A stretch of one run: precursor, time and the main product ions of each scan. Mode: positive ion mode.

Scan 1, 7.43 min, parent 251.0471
233.0906 100
223.1601 5
215.1807 11
209.2259 30
207.1972 4
204.9948 13
195.1051 5
193.0788 14
191.1413 14
189.2115 8
187.1016 6
180.1362 5
177.1875 4
175.0724 7
163.1312 6
153.1400 6
150.1374 3
147.1236 3
125.0655 5
123.1190 21
109.1274 4
108.0295 5

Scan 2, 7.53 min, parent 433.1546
415.2888 5
377.6762 3
377.0406 100
335.1496 44
321.0013 34
279.0708 32
271.2360 7
244.9931 12
223.0802 10
215.1263 13
187.1647 2
159.1500 3

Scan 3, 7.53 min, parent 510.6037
211.1337 3
210.1292 73
209.1229 3
193.1023 37
192.0963 100
191.0902 41
164.1235 31
163.1173 49
162.1111 9
150.0857 3
134.0907 4
133.0845 6

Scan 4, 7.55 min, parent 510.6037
493.4243 6
492.6019 57
490.5858 3
462.6642 3
211.1079 5
210.0613 100
193.0709 12
192.0939 34
191.0922 15
164.1618 3
163.1004 12
162.1068 3
150.1756 2

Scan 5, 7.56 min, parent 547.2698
538.3688 3
530.3351 86
529.3782 100
528.3423 8
519.3704 4
517.9994 2
516.8616 3
511.2815 4
503.4046 5
502.7895 2
501.5895 3
491.2343 18
489.2549 11
488.2722 4
487.2299 22
473.3568 4
470.2722 6
459.3853 3
449.1003 3
423.8026 2
417.1720 3
318.7200 3

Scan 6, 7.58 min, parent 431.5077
415.2910 3
414.4727 100
413.4186 41
412.6682 9
403.3877 3
399.3071 2
396.2781 2
395.3013 12
375.2457 8
373.2608 3
372.3020 4
371.1194 11
343.1406 4
320.9427 9
130.9897 12
114.0707 3
112.9823 2

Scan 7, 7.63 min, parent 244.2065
239.0041 6
227.0730 65
226.2397 100
221.9776 3
221.1390 8
214.9494 3
211.9995 10
209.0683 6
203.0652 5
188.2149 9
184.9253 6
183.9720 11
183.0041 6
176.2152 8
167.1312 29
163.1012 4
148.1601 9
146.0830 7
123.1270 5
79.1117 4

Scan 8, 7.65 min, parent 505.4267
505.4223 43
462.8500 19
445.2715 28
416.9952 24
415.3488 75
414.1276 16
411.2126 35
400.9618 16
400.7714 18
354.0352 22
275.8826 19
206.1020 54
205.1494 100
203.9629 37
202.9563 30
192.9119 15
189.0766 60
188.0711 95
177.1948 17
160.0989 38
159.0925 42
146.1113 28

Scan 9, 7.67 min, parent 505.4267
488.3073 8
487.3925 15
486.5089 2
469.3008 4
459.4135 3
447.3648 100
446.6829 10
445.1560 8
411.2055 3
206.1992 3

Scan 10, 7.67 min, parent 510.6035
255.2326 4
211.1335 3
210.1292 73
209.1230 3
193.1022 36
192.0962 100
191.0902 40
164.1234 33
163.1172 49
162.1110 9
150.0856 3
134.0907 5
133.0844 6

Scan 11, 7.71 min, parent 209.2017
192.2290 18
191.0833 100
177.0659 3
173.1147 3
167.1151 32
166.0808 2
165.1785 4
163.1496 5
153.1376 10
149.0507 39
139.1022 33
135.1452 6
123.1546 3
113.0853 5
111.1050 2

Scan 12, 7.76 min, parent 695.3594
687.4581 49
686.5974 100
679.4441 3
677.9130 3
677.2650 9
675.8437 3
668.3997 3
664.6754 3
660.5726 6
658.8431 12
657.8168 4
656.8016 23
655.3683 3
654.4675 4
638.4684 4
637.3298 70
635.4331 5
597.3735 3
489.2012 3
477.3702 5
391.0901 3
377.6848 3

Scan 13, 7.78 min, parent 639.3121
639.3140 15
583.2502 100
582.2476 26
527.1873 31
526.1848 15
525.1779 3
471.1244 3
470.1212 2
395.0927 7
394.0910 8
393.0875 5
339.0293 2
338.0279 3
337.0245 3

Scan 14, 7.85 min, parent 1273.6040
1084.6576 3
898.7787 4
875.7772 3
740.2938 3
637.3079 28
581.2443 100
573.7607 3
545.7548 3
544.6730 3
544.6083 3
525.1776 31
469.1083 7
425.2889 3
419.6942 3
393.0905 5
337.0272 6
247.1216 3
127.0091 3
120.0640 3
98.9960 3

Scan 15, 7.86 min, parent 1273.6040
637.9737 2
637.2597 100
581.2041 37
525.1536 11

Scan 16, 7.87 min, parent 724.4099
708.1880 16
707.5779 26
706.7357 80
696.4490 37
690.6571 39
689.3550 15
686.0829 25
680.5934 15
675.3134 64
668.4441 28
664.8956 27
659.3310 14
647.5027 17
638.3401 100
637.3672 80
626.3218 21
551.5123 15
536.3455 14
453.3575 24
387.8009 29
377.3955 18
347.0202 15

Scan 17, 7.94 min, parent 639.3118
639.3133 14
583.2501 100
582.2475 23
527.1871 30
526.1846 14
525.1795 3
471.1237 2
470.1214 2
395.0923 7
394.0905 9
393.0872 4
338.0274 3
337.0242 3

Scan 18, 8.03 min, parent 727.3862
727.3848 5
670.3372 30
669.3336 100
614.2747 23
613.2704 85
558.2115 3
557.2083 20
370.1857 5
369.1836 42
313.1208 7
283.1112 3
181.0266 2

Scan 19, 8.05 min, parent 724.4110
724.4030 100
716.0163 12
707.4325 46
706.5699 56
705.7779 9
704.7842 9
692.5745 19
690.4892 25
689.3820 15
681.0873 18
680.2352 7
679.1194 7
675.3318 37
665.3720 10
664.4650 35
663.4732 9
661.2920 14
652.7298 9
639.2714 12
625.8022 9
609.9603 7
517.5133 7

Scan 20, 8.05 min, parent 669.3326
669.3364 33
615.2803 3
614.2769 27
613.2728 77
558.2133 15
557.2097 49
501.1474 4
383.2005 4
370.1880 22
369.1849 100
353.1903 3
339.1743 4
314.1255 6
313.1219 36
284.1144 2
283.1111 15
257.0590 2
245.0954 11
227.0485 4
189.0323 5
181.0272 26

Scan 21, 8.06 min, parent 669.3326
613.8671 100
613.1784 70
558.2799 45
556.9705 2
371.7482 2
370.1580 20

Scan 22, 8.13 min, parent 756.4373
756.4393 15
738.3565 4
674.2478 4
669.3339 100
613.2709 46
581.2673 4
542.1312 4
429.8416 3
383.0870 3
369.1826 11
322.1920 4
222.0011 3
197.9065 4
181.9363 3
177.1128 7
149.0295 3
133.0863 27
128.8279 3
117.0904 5

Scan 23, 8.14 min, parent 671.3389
671.3401 32
615.2768 69
614.2743 90
613.2700 10
559.2141 34
558.2115 57
557.2080 16
502.1488 5
371.1896 35
370.1870 100
369.1838 72
315.1258 8
314.1243 30
313.1208 29
284.1136 10
283.1100 13
246.0980 5
245.0944 11
227.0477 5
189.0316 5
182.0299 7
181.0266 34

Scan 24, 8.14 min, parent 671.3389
615.2588 35
614.4300 100
613.6794 19
559.2447 2
558.2826 5
370.2371 6
369.2545 4

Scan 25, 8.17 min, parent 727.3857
669.3339 100
658.5065 5
650.3239 5
613.2708 77
599.9752 5
557.2073 23
515.6559 5
469.2827 5
433.7333 4
369.1830 25
358.9263 4
313.1213 6
300.9204 4
295.7689 4
291.2797 6
272.8661 4
255.0207 4
169.9446 5
118.9365 5

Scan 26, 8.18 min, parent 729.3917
671.4042 35
670.4002 100
669.4132 14

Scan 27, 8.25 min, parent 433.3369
415.3310 3
414.3207 2
373.3163 23
372.3102 7
223.1387 62
206.1118 96
205.1058 100
204.0997 6
192.0965 4
191.1123 9
190.1060 4
164.1011 4
163.1172 65
163.0951 4
162.1111 20
136.1063 4
134.0907 4
133.0844 3

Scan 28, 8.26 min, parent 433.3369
415.3305 15
414.3516 9
401.2948 63
400.3441 21
373.3210 15
372.3440 5
223.1450 100
206.1136 12
205.1236 15
163.1390 2

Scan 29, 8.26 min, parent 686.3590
669.3411 100
668.2191 10
628.4207 2
626.2574 2
571.4082 3
468.1367 4

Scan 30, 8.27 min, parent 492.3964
486.1012 15
483.9560 10
483.1951 26
476.0603 15
475.2694 45
474.3420 54
473.4496 64
462.2752 10
457.3670 28
456.3972 11
447.3688 65
445.4554 10
439.1685 13
434.3409 79
433.4749 100
431.6760 52
405.2678 10
390.2888 15
327.0658 9
283.0626 14
266.2676 9
181.1222 13

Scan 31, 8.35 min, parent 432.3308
415.2992 5
414.3605 21
413.3369 5
400.3138 68
399.4067 12
386.4748 3
372.3171 16
371.2869 3
222.1186 100
205.1147 19
204.1091 8
166.1001 7

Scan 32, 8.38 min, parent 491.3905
483.4842 16
482.7818 32
475.1999 14
474.2325 31
473.1549 100
456.0969 13
454.9629 11
450.1028 8
449.2125 11
448.2073 10
447.0649 11
445.4217 8
433.2971 28
432.1558 14
431.1532 59
429.6959 6
417.2900 7
403.0764 9
373.2060 7
363.2326 6
357.9338 6
263.2108 7

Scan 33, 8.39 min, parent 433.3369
416.3314 5
415.3255 4
374.3204 23
373.3150 9
224.1429 37
223.1386 31
207.1157 46
206.1109 100
205.1055 65
204.0990 6
192.1169 3
192.0959 3
191.1117 6
164.1212 26
164.1014 4
163.1170 42
163.0935 3
162.1110 11
136.1068 2
133.1085 2
133.0844 3

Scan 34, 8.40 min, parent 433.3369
416.4447 37
415.4183 29
414.3967 2
402.3169 96
401.3594 42
374.3172 26
373.3338 11
224.1230 100
223.1207 78
207.0829 9
206.0891 21
205.1242 12
163.1502 2
133.0755 5

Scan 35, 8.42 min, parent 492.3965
485.0350 9
484.3165 10
476.2538 29
475.2076 100
462.5318 7
458.2720 8
457.2077 10
451.1808 7
449.8661 10
448.3746 12
447.3323 11
435.3347 20
434.2690 28
433.1078 39
419.3452 6
405.3634 6
361.9573 6
349.2977 6
285.2151 11
277.1446 7
265.1830 6
219.1144 6

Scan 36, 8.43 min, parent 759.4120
702.3636 8
701.3584 46
693.3179 3
645.2957 2
402.2129 11
401.2097 100
371.1990 5
301.1573 4
245.0943 10
241.0633 6
184.0737 2

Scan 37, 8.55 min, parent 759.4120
701.3597 41
401.2097 100
371.1998 5
345.1472 2
301.1547 3
284.2669 5
283.2637 10
245.0939 12
241.0633 7

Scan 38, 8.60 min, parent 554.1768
538.0179 4
537.4128 100
536.3882 45
535.5723 33
534.6950 4
526.4016 4
519.1892 15
518.3871 7
515.7295 7
511.2522 6
496.1562 15
495.4002 13
494.3147 13
493.5918 20
491.2585 9
490.1823 4
469.1895 7
466.3004 5
372.1052 4
371.0712 72
326.2283 4
294.0271 5

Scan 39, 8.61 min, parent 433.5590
415.4757 24
401.4315 3
223.2375 4
133.1114 100
114.1124 4

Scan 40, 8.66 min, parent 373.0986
357.0688 64
341.0368 3
301.0589 5
287.0077 86
286.0110 13
285.0107 20
284.2673 23
283.2636 100
283.0500 8
276.8109 3
271.7202 3
270.9806 3
268.9969 51
268.0012 5
266.9999 14
253.9868 3
246.8103 2
228.9690 2
219.7972 2
146.0936 4
116.8840 3
93.9000 2

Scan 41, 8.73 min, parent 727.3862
721.3442 6
718.6123 8
710.4659 8
709.4410 31
708.7755 5
700.9224 7
691.4076 28
683.0129 19
681.8749 10
670.7546 8
669.3867 100
668.3334 12
667.3738 34
665.5609 5
661.4720 6
653.6129 6
651.4259 5
642.2158 12
633.3354 6
625.1837 9
427.2789 5
409.2004 5

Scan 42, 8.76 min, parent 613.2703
613.2707 38
557.2075 83
501.1455 9
369.1838 29
327.1364 3
313.1208 100
297.1255 2
283.1101 13
257.0581 3
245.0945 9
239.0473 2
227.0476 5
189.0316 5
181.0266 7
175.0159 2

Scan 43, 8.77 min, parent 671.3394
671.3391 37
615.2765 67
614.2740 100
613.2700 12
559.2140 30
558.2112 58
557.2079 14
502.1491 3
371.1894 30
370.1868 94
369.1837 65
315.1263 6
314.1241 21
313.1207 25
284.1132 9
283.1100 11
246.0978 4
245.0945 8
227.0474 4
189.0319 4
182.0299 5
181.0265 25

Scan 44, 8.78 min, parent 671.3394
615.2661 40
614.4299 100
613.6650 18
559.2780 2
558.2951 5
370.2262 5
369.2526 4

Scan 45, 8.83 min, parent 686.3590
669.6826 28
627.3763 38
503.3698 77
496.2831 100
453.0357 30
446.5086 23
446.4802 23
398.8928 32
354.1399 31
351.2742 34
206.0715 33
163.1302 27
133.0862 43
114.1539 24
110.9580 30
90.9378 29

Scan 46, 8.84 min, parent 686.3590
669.5043 100
668.3789 47
667.1103 8
656.3611 4
651.4151 6
650.6664 5
648.3322 5
642.8174 4
628.3741 13
627.3896 25
626.5029 11
610.5702 6
609.5173 8
601.4205 8
600.3487 4
569.6484 4
557.3951 6
496.3329 11
477.5042 7
459.2601 5
431.2103 12
430.1142 4

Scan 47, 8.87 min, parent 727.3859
722.0500 11
709.2792 32
695.6013 9
693.3696 10
692.0432 9
691.1919 7
689.6931 7
683.4370 10
681.9775 13
669.3925 100
667.3177 15
651.4524 7
642.4476 10
641.0446 9
623.8192 8
613.2007 12
501.1395 6
483.3154 7
468.7927 8
451.4304 6
428.1599 10
367.1725 7

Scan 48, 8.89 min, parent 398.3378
381.2317 3
380.2899 5
357.2860 5
356.3222 15
339.2990 31
338.3048 75
324.3403 2
309.3765 3
132.0950 100
114.0601 3

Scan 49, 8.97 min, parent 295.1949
278.2929 5
277.2550 100
267.1721 5
263.2841 20
259.1357 17
253.2528 6
251.2182 4
249.2515 15
239.1366 4
237.1862 9
235.1234 17
208.9213 4
207.1213 7
181.2079 8
179.2287 5
177.1945 4
169.1154 4
157.1199 4
141.1220 4
137.1289 8
125.1600 4
123.1276 13

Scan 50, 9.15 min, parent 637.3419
637.3445 97
581.2869 87
581.2208 15
525.2263 22
525.1600 8
393.0880 5
353.1886 100
337.0249 2
297.1258 12
241.0633 7
239.0839 2
229.0996 3
165.0316 14

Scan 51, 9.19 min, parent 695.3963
695.3954 60
637.3431 100
581.2797 13
353.1894 4

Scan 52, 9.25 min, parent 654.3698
637.3134 100
636.3309 15
634.4015 2
624.3660 3
619.4592 3
618.1819 4
610.2855 4
609.4074 2
599.3149 5
598.3007 7
597.0815 4
596.2842 5
595.3780 2
594.2753 10
570.2714 2
569.1445 3
566.2319 3

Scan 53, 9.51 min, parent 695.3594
678.2800 11
677.2376 63
673.0921 9
666.4810 10
660.9653 13
659.5177 15
657.1729 16
651.0263 9
650.1746 10
639.3284 9
637.2729 54
635.2817 65
632.5862 12
621.2536 14
619.2723 9
597.5661 10
503.3476 9
467.3073 9
457.1883 10
451.1629 8
185.0924 11
184.0905 100

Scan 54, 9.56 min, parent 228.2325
228.2306 100
211.1689 21
210.2224 7
193.1535 15
192.0051 1
186.1515 3
185.1278 1
182.2274 1
175.1657 5
170.1561 4
168.0791 2
151.1355 1
144.1879 2
142.1532 1
123.1423 1
119.1436 1
102.0983 4
100.1030 1
99.1204 1
57.0144 1

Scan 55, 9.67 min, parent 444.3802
435.2326 6
427.3694 77
426.2249 15
416.4927 4
409.1903 16
400.1169 4
386.7810 8
385.3115 9
384.3578 10
381.2936 5
372.2829 5
367.3456 10
358.2531 4
342.3163 100
257.2981 6
210.1566 4
197.1662 5
169.0401 6
145.0550 12
124.9201 5
123.0334 7
99.0710 6

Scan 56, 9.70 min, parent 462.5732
446.3015 2
429.7753 12
402.4574 3
162.2010 2
146.0732 4
145.0833 100
143.1399 39

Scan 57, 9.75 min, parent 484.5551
484.5589 100
467.3112 3
466.3485 1
425.2265 1
424.3544 1
417.5030 1

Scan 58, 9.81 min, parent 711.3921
686.1149 3
661.7682 3
653.3425 6
652.3730 7
625.5788 3
565.1588 3
509.5285 3
502.9896 3
489.0678 3
471.8766 3
447.1695 28
375.1548 3
371.1656 4
369.1835 100
338.3800 3
286.9324 3
281.0967 3
264.2322 3
184.0758 3
133.0870 4
120.9815 3
102.8870 3

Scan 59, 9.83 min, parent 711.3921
703.0168 9
694.2966 8
693.4321 13
692.8007 5
681.9763 2
674.6801 3
673.0264 2
669.1932 2
668.3030 2
667.0933 4
653.2892 100
652.4226 17
651.3038 13
637.4306 2
635.3356 2
597.2401 3
591.0759 3
579.4301 2
561.2469 8
447.2095 2
369.1847 11
367.2973 2

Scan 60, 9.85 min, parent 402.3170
385.2642 11
384.3824 8
383.3530 15
374.3331 100
367.2064 2
342.3640 3
283.2571 8
269.2685 32
193.1913 6
192.1486 27
191.1597 4
174.1851 24
164.1070 22

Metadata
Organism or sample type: Homo sapiens
Instrument: LTQ Velos ETD
Clinical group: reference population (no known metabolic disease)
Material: cerebrospinal fluid
Method: lipidomics LC-MS/MS positive mode
Data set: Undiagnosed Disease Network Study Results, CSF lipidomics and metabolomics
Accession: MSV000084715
